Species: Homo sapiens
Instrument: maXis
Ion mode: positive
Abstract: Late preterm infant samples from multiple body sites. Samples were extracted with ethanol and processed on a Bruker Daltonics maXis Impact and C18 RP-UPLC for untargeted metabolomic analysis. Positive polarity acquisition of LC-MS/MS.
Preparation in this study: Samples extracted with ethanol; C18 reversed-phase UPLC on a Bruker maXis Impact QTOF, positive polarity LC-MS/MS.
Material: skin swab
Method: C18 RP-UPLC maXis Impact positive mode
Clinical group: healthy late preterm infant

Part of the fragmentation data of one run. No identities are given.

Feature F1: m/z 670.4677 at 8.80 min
117.094 ... 11,
186.134 ... 6,
313.205 ... 10,
389.260 ... 12,
407.211 ... 20,
447.299 ... 14,
505.345 ... 7,
667.406 ... 16,
667.455 ... 24,
667.531 ... 8,
668.401 ... 12,
668.533 ... 7,
670.467 ... 1000

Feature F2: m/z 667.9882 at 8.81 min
117.096 ... 86,
323.100 ... 70,
357.271 ... 122,
389.254 ... 70,
401.296 ... 83,
447.313 ... 67,
664.478 ... 74,
665.296 ... 78,
665.447 ... 1000,
666.405 ... 99,
666.449 ... 293

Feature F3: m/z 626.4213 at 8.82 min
541.015 ... 98,
559.030 ... 43,
623.042 ... 1000,
623.391 ... 50,
624.045 ... 296,
626.423 ... 271

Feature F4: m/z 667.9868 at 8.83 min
108.086 ... 73,
357.269 ... 174,
401.295 ... 109,
664.467 ... 79,
665.447 ... 1000,
666.451 ... 336

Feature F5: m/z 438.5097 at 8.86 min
437.355 ... 173,
438.354 ... 61,
438.511 ... 1000

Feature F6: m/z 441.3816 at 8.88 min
123.122 ... 40,
179.145 ... 37,
287.244 ... 66,
288.249 ... 37,
438.355 ... 46,
438.510 ... 568,
439.378 ... 39,
439.514 ... 298,
441.380 ... 1000

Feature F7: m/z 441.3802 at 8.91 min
109.103 ... 51,
121.103 ... 55,
149.099 ... 59,
235.171 ... 51,
287.241 ... 111,
438.509 ... 850,
439.512 ... 494,
441.379 ... 1000

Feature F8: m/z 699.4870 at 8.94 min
175.137 ... 18,
337.108 ... 42,
389.261 ... 18,
699.485 ... 1000

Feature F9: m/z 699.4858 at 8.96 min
117.092 ... 14,
157.106 ... 15,
175.132 ... 12,
186.127 ... 11,
337.109 ... 29,
447.305 ... 8,
563.379 ... 10,
621.422 ... 8,
699.486 ... 1000

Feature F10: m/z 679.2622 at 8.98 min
117.092 ... 42,
337.110 ... 493,
338.112 ... 107,
365.141 ... 1000,
366.146 ... 221

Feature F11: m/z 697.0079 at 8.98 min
175.139 ... 494,
337.106 ... 600,
389.258 ... 1000,
447.306 ... 550,
505.339 ... 489,
563.392 ... 589,
621.425 ... 778,
694.477 ... 428

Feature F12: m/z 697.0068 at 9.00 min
117.092 ... 529,
175.135 ... 381,
186.129 ... 638,
337.107 ... 1000,
365.141 ... 457,
389.259 ... 700,
447.296 ... 548,
505.347 ... 786,
563.373 ... 443,
679.463 ... 486,
693.481 ... 376
